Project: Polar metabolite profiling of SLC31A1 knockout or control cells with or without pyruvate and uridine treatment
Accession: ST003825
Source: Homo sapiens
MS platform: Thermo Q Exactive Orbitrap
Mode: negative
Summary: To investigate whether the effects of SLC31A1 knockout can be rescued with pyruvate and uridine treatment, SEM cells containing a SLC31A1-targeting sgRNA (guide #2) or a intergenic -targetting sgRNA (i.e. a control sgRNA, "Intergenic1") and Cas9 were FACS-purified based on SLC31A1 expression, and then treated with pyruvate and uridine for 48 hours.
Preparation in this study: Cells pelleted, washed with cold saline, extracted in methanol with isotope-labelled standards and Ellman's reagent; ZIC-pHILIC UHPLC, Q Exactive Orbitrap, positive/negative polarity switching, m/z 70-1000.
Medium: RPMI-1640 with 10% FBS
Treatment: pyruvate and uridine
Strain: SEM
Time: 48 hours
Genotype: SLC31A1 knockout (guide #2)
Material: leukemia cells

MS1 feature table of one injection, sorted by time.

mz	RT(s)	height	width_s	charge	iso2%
361.041	584	1.0e5	15	-	-
248.078	584	9.6e4	10	-	-
439.053	584	7.8e4	9	-	-
483.080	584	7.6e4	4	-	-
83.014	586	1.5e6	12	-	-
193.024	586	5.9e5	24	-	-
359.062	586	3.7e5	14	-	-
584.125	586	3.1e5	15	-	-
129.014	586	2.4e5	12	-	-
487.095	586	2.2e5	16	1	-
191.027	586	2.1e5	7	-	-
337.077	586	1.8e5	19	-	-
523.074	586	1.4e5	19	-	-
183.971	586	1.2e5	6	-	-
329.051	586	1.1e5	17	-	-
318.047	586	1.0e5	22	-	-
377.054	586	9.8e4	15	-	-
394.071	586	9.7e4	15	-	-
297.083	586	9.6e4	4	-	-
411.079	586	9.3e4	10	-	-
433.062	586	8.2e4	17	-	-
135.986	586	8.0e4	16	-	-
153.946	586	7.8e4	9	-	-
71.014	587	1.2e6	9	-	-
425.004	587	5.1e5	13	-	-
98.025	587	2.8e5	125	-	-
403.063	587	2.6e5	15	-	-
129.024	587	2.2e5	21	-	-
190.950	587	1.4e5	15	-	-
187.025	587	1.2e5	7	-	-
504.009	587	1.2e5	12	-	-
209.020	587	1.1e5	6	-	-
520.991	587	1.0e5	12	-	-
382.050	587	7.6e4	17	-	-
502.980	587	7.2e4	9	-	-
339.057	589	1.5e6	15	1	-
426.056	589	1.3e6	15	-	-
347.043	589	7.6e5	11	1	-
390.037	589	7.0e5	16	-	-
411.048	589	2.8e5	15	-	-
364.057	589	2.6e5	11	-	-
599.020	589	1.0e5	10	-	-
578.961	589	5.9e5	22	1	-
112.988	589	4.8e5	24	-	-
423.040	589	2.6e5	16	-	-
276.044	589	1.7e5	18	-	-
441.049	589	1.6e5	17	1	-
145.051	589	1.4e5	57	-	-
930.088	589	1.1e5	7	-	-
179.056	589	1.1e5	16	-	-
448.994	589	9.9e4	15	-	-
231.015	589	8.0e4	10	-	-
555.121	589	8.0e4	4	-	-
319.067	589	7.8e4	7	-	-
424.082	589	7.5e4	10	-	-
415.052	589	7.4e4	4	-	-
336.066	589	7.2e4	6	-	-
365.054	590	8.8e5	11	-	-
73.029	590	5.8e5	19	-	-
78.959	590	4.5e5	15	-	-
152.981	590	3.1e5	25	-	-
177.041	590	2.6e5	19	-	-
217.016	590	2.3e5	16	-	-
166.015	590	2.0e5	37	-	-
303.053	590	1.4e5	8	-	-
801.120	590	1.3e5	7	-	-
379.966	590	1.1e5	24	-	-
156.001	590	1.0e5	7	-	-
160.040	590	9.8e4	21	-	-
110.991	590	9.2e4	7	-	-
381.013	590	9.1e4	9	-	-
346.057	592	1.1e6	15	1	-
134.047	592	6.2e5	22	-	-
428.027	592	5.4e5	12	1	-
130.999	592	4.9e5	24	-	-
853.059	592	4.0e5	10	1	-
447.991	592	3.9e5	15	-	-
290.968	592	2.8e5	12	-	-
93.035	592	1.9e5	279	-	-
197.977	592	1.9e5	24	-	-
103.040	592	1.9e5	12	-	-
94.030	592	1.8e5	7	-	-
481.039	592	1.8e5	9	-	-
208.047	592	1.7e5	19	-	-
331.031	592	1.5e5	12	-	-
211.002	592	1.3e5	10	-	-
313.044	592	1.1e5	10	-	-
381.543	592	1.0e5	9	-	-
750.064	592	1.0e5	9	-	-
387.058	592	9.5e4	49	-	-
241.035	592	9.4e4	4	-	-
303.537	592	7.7e4	10	-	-
515.056	593	3.9e5	10	1	-
533.066	593	2.7e5	10	-	-
640.029	593	1.6e5	13	1	-
580.958	593	8.1e4	27	-	-
617.033	593	7.9e4	10	-	-
465.091	593	7.7e4	19	-	-
245.971	593	1.0e6	13	1	4
410.047	593	9.9e5	14	-	-
112.012	593	5.1e5	30	-	-
443.014	593	4.3e5	12	1	-
131.024	593	4.2e5	16	-	-
228.052	593	3.9e5	15	1	-
129.014	593	3.6e5	10	-	-
429.059	593	3.5e5	13	-	-
100.012	593	3.0e5	22	-	-
466.003	593	2.2e5	13	1	-
346.047	593	1.8e5	12	-	-
86.033	593	1.6e5	13	-	-
385.052	593	1.6e5	13	-	-
289.056	593	1.5e5	10	-	-
368.009	593	1.5e5	14	-	-
335.976	593	1.4e5	17	-	-
154.981	593	1.3e5	10	-	-
461.025	593	1.2e5	13	-	-
366.057	593	1.2e5	10	-	-
318.095	593	1.1e5	12	-	-
559.097	593	1.1e5	12	-	-
658.036	593	1.0e5	13	-	-
377.016	593	1.0e5	10	-	-
158.925	593	1.0e5	10	-	-
131.026	593	1.0e5	7	-	-
89.013	593	8.4e4	6	-	-
453.089	595	5.1e5	46	1	-
147.036	595	4.1e5	7	-	-
124.040	595	1.5e5	13	-	-
174.013	595	1.4e5	22	-	-
128.980	595	1.3e5	18	-	-
185.009	595	1.3e5	19	-	-
140.983	595	1.2e5	12	-	-
249.025	595	1.2e5	21	-	-
153.019	595	1.1e5	36	-	-
321.065	595	1.1e5	15	-	-
230.067	595	1.1e5	10	-	-
300.036	595	9.6e4	4	-	-
481.541	595	9.2e4	9	-	-
251.017	595	8.6e4	4	-	-
147.080	595	7.5e4	6	-	-
154.994	595	7.5e4	15	-	-
512.088	595	7.4e4	18	-	-
231.051	596	1.3e6	11	1	-
613.143	596	1.9e5	9	-	-
362.042	596	1.1e5	12	-	-
343.030	596	9.6e4	19	-	-
172.958	596	9.1e4	9	-	-
273.038	596	7.8e4	10	-	-
202.072	598	2.1e5	15	-	-
377.035	598	1.3e5	12	-	-
275.013	598	1.3e5	4	-	-
185.112	598	1.0e5	29	-	-
284.041	598	7.2e4	6	-	-
424.043	599	6.1e5	12	-	-
440.999	599	2.4e5	9	1	-
343.078	599	8.6e4	23	-	-
406.032	599	6.2e5	12	-	-
417.053	599	5.4e5	12	1	-
151.051	599	1.4e5	21	-	-
233.011	599	1.0e5	9	-	-
400.045	599	9.8e4	9	-	-
134.025	599	9.1e4	6	-	-
582.109	599	8.4e4	10	-	-
151.040	599	7.7e4	7	-	-
614.148	599	7.4e4	7	-	-
320.063	600	4.2e5	33	-	-
257.982	600	2.3e5	9	-	-
294.083	600	1.1e5	23	-	-
100.040	601	2.9e5	314	-	-
426.040	601	2.7e5	14	-	-
96.009	601	1.6e5	44	-	-
175.017	601	1.1e5	7	-	-
253.050	601	7.5e4	9	-	-
168.984	601	7.4e4	17	-	-
240.051	601	7.1e4	6	-	-
656.024	602	1.1e5	17	-	-
201.004	602	7.4e5	21	1	-
72.993	602	2.2e5	35	-	-
531.050	602	1.8e5	12	-	-
154.003	602	1.8e5	27	-	-
421.024	602	1.6e5	15	-	-
189.021	602	1.5e5	17	-	-
157.087	602	9.4e4	7	-	-
223.025	602	8.3e4	14	-	-
350.976	602	8.3e4	10	-	-
104.035	602	7.9e4	9	-	-
505.065	602	7.6e4	6	-	-
229.083	602	7.2e4	4	-	-
634.047	603	3.7e5	12	1	-
408.031	603	3.0e5	15	-	-
598.103	603	1.4e5	8	1	-
399.042	604	6.9e5	14	-	-
437.019	604	5.3e5	12	1	-
228.997	604	3.9e5	17	-	-
118.998	604	2.7e5	17	-	-
479.085	604	1.8e5	22	-	-
755.081	604	1.7e5	12	-	-
593.101	604	1.4e5	17	-	-
283.067	604	1.3e5	14	-	-
77.013	604	1.3e5	9	-	-
456.993	604	1.1e5	9	-	-
549.093	604	9.9e4	12	-	-
128.007	604	9.8e4	24	-	-
170.046	604	9.0e4	20	-	-
452.993	604	7.9e4	12	-	-
166.054	604	7.3e4	21	-	-
438.982	605	1.7e5	10	1	-
163.030	605	1.3e5	14	-	-
145.009	605	8.7e4	11	-	-
207.023	607	1.1e5	11	-	-
246.062	607	1.1e5	12	-	-
175.017	607	1.0e5	6	-	-
325.078	607	9.3e4	9	-	-
251.041	608	1.8e5	21	-	-
127.004	608	1.1e6	8	-	-
291.036	608	1.8e5	24	-	-
199.170	608	1.2e5	21	-	-
459.001	608	7.8e4	10	-	-
125.995	608	7.7e4	17	-	-
114.056	608	7.4e4	11	-	-
262.057	610	1.3e5	11	-	-
455.086	610	1.0e5	11	-	-
177.997	610	7.2e4	6	-	-
275.125	611	1.5e5	9	-	-
351.094	611	1.4e5	29	-	-
232.046	611	9.7e4	14	-	-
310.989	611	8.1e4	11	-	-
302.052	612	2.5e5	26	-	-
366.069	612	9.7e4	45	-	-
367.052	613	1.1e6	3	-	-
351.057	613	6.1e5	5	-	-
385.063	613	5.9e5	3	-	-
175.033	613	3.9e5	6	-	-
257.981	613	3.8e5	3	-	-
175.031	613	3.1e5	6	-	-
197.977	613	1.9e5	12	-	-
331.072	613	1.8e5	5	-	-
347.041	613	1.5e5	12	-	-
88.040	613	1.3e5	32	-	-
154.002	613	1.3e5	26	-	-
138.986	613	1.0e5	11	-	-
353.053	613	8.3e4	8	-	-
337.042	614	5.6e5	14	-	-
197.994	614	1.8e5	42	-	-
385.026	614	1.8e5	14	-	-
407.008	614	1.3e5	9	-	-
99.020	614	8.4e4	12	-	-
230.986	614	8.3e4	6	-	-
287.041	614	7.5e4	15	-	-
103.004	616	9.8e5	12	-	-
112.988	616	4.5e5	11	-	-
129.039	616	1.2e5	45	-	-
140.035	616	9.4e4	29	-	-
198.060	616	9.0e4	35	-	-
115.040	616	8.2e4	11	-	-
395.028	617	1.3e6	14	1	-
363.002	617	1.2e6	11	1	-
377.016	617	9.7e5	22	1	-
106.023	617	5.0e5	23	-	-
394.031	617	3.2e5	17	-	-
86.025	617	3.1e5	17	-	-
362.006	617	3.0e5	11	-	-
369.031	617	2.7e5	11	1	-
376.021	617	2.6e5	15	-	-
172.025	617	2.5e5	15	-	-
459.078	617	1.5e5	20	-	-
205.035	617	1.3e5	17	-	-
387.042	617	1.3e5	15	-	-
463.073	617	1.1e5	13	-	-
355.016	617	1.0e5	11	-	-
171.103	617	1.0e5	48	-	-
441.069	617	7.7e4	18	-	-
168.013	617	7.5e4	20	-	-
78.959	619	9.8e5	6	-	-
156.001	619	1.2e5	21	-	-
140.012	619	8.8e4	11	-	-
102.020	619	8.0e4	12	-	-
394.034	620	1.6e5	8	-	-
527.069	620	8.1e4	14	1	-
288.997	620	1.5e5	8	-	-
229.012	620	1.3e5	15	-	-
350.037	620	1.1e5	11	-	-
144.030	620	8.5e4	12	-	-
524.000	622	8.6e4	12	-	-
322.045	622	8.4e5	11	1	-
261.949	622	7.8e5	17	-	-
407.084	622	5.7e5	33	1	-
176.936	622	3.0e5	14	-	-
194.947	622	2.8e5	12	-	-
187.025	622	1.7e5	21	-	-
304.992	622	1.4e5	12	-	-
107.024	622	1.3e5	21	-	-
174.947	622	1.1e5	18	-	-
420.022	622	1.1e5	9	-	-
307.007	622	1.1e5	14	-	-
112.004	622	1.0e5	26	-	-
133.008	622	9.7e4	12	-	-
231.015	622	8.5e4	14	-	-
198.004	622	8.4e4	17	-	-
319.012	623	7.4e5	9	1	-
295.067	623	4.1e5	26	1	-
333.028	623	2.4e5	11	-	-
275.022	623	1.9e5	8	-	-
318.016	623	1.9e5	9	-	-
224.981	623	1.1e5	9	-	-
112.988	623	4.8e5	26	-	-
333.060	623	3.1e5	9	-	-
170.010	623	1.3e5	41	-	-
132.973	623	1.1e5	6	-	-
151.051	623	9.2e4	14	-	-
263.944	623	8.3e4	14	-	-
509.059	623	7.9e4	21	-	-
164.035	623	7.9e4	8	-	-
349.041	623	7.6e4	16	-	-
314.906	623	7.3e4	11	-	-
461.058	625	5.9e5	12	1	13
71.014	625	4.6e5	24	-	-
273.073	625	4.0e5	12	1	-
259.046	625	2.1e5	18	-	-
259.023	625	2.0e5	9	-	-
197.977	625	1.9e5	14	-	-
243.062	625	1.8e5	9	-	-
356.063	625	1.2e5	9	-	-
303.036	626	6.1e5	14	1	25
345.058	626	3.0e5	14	-	-
507.044	626	1.6e5	5	-	-
521.115	626	1.5e5	14	-	-
465.090	626	1.3e5	12	-	-
539.069	626	1.3e5	17	-	-
389.073	626	1.2e5	23	-	-
421.063	626	1.2e5	23	-	-
221.030	626	1.2e5	9	-	-
133.055	626	1.0e5	9	-	-
523.072	626	9.0e4	12	-	-
108.992	626	8.9e4	18	-	-
451.053	626	8.3e4	5	-	-
199.025	626	8.1e4	6	-	-
247.027	626	7.8e4	9	-	-
519.100	626	7.7e4	15	-	-
307.031	626	7.7e4	8	-	-
361.022	628	1.7e5	9	-	-
365.036	628	1.2e5	14	-	-
379.068	628	2.8e5	24	-	-
125.024	628	2.4e5	21	-	-
257.030	628	1.8e5	12	-	-
365.074	628	1.6e5	30	-	-
481.065	628	1.4e5	18	-	-
521.059	628	1.2e5	13	-	-
324.066	628	1.1e5	30	-	-
195.030	628	7.3e4	12	-	-
347.003	629	8.5e4	6	-	-
161.046	630	1.1e6	14	-	-
380.065	630	9.9e5	26	1	-
197.977	630	2.3e5	12	-	-
279.036	630	2.0e5	26	-	-
239.077	630	1.6e5	12	-	-
201.041	630	1.5e5	14	-	-
159.030	630	1.3e5	14	-	-
321.028	630	1.2e5	11	-	-
395.064	630	9.3e4	8	-	-
114.056	630	7.4e4	14	-	-
537.054	631	3.5e5	9	1	-
493.064	631	1.3e5	14	-	-
262.952	631	7.4e4	15	-	-
392.016	631	1.2e6	9	-	-
168.991	631	9.5e5	9	-	-
323.063	631	8.9e5	29	-	-
88.988	631	8.4e5	26	-	-
275.041	631	6.4e5	11	1	13
348.026	631	4.9e5	12	-	-
423.079	631	3.1e5	68	-	-
249.062	631	2.3e5	6	-	-
350.026	631	1.9e5	11	-	-
221.060	631	1.9e5	6	-	-
579.103	631	1.7e5	12	1	-
215.033	631	1.5e5	14	-	-
179.064	631	1.0e5	9	-	-
536.058	631	8.8e4	9	-	-
426.981	631	8.5e4	6	-	-
453.035	631	7.2e4	8	-	-
422.999	632	3.8e5	8	-	-
357.970	632	2.0e5	14	1	7
326.974	632	1.8e5	21	-	-
149.009	633	1.3e5	18	-	-
458.903	633	8.8e4	15	-	-
174.013	633	8.4e4	9	-	-
112.004	633	8.2e4	9	-	-
112.040	633	8.1e4	6	-	-
169.008	633	7.3e4	9	-	-
247.046	634	4.9e5	15	-	-
197.996	634	2.4e5	42	-	-
459.001	634	1.8e5	15	-	-
172.958	634	1.6e5	32	-	-
338.073	634	1.3e5	10	-	-
76.012	634	1.0e5	14	-	-
328.937	634	1.0e5	21	-	-
229.959	634	9.6e4	14	-	-
386.016	634	9.0e4	12	-	-
135.023	636	5.1e5	8	-	-
207.024	636	2.9e5	9	-	-
135.055	636	1.3e5	8	-	-
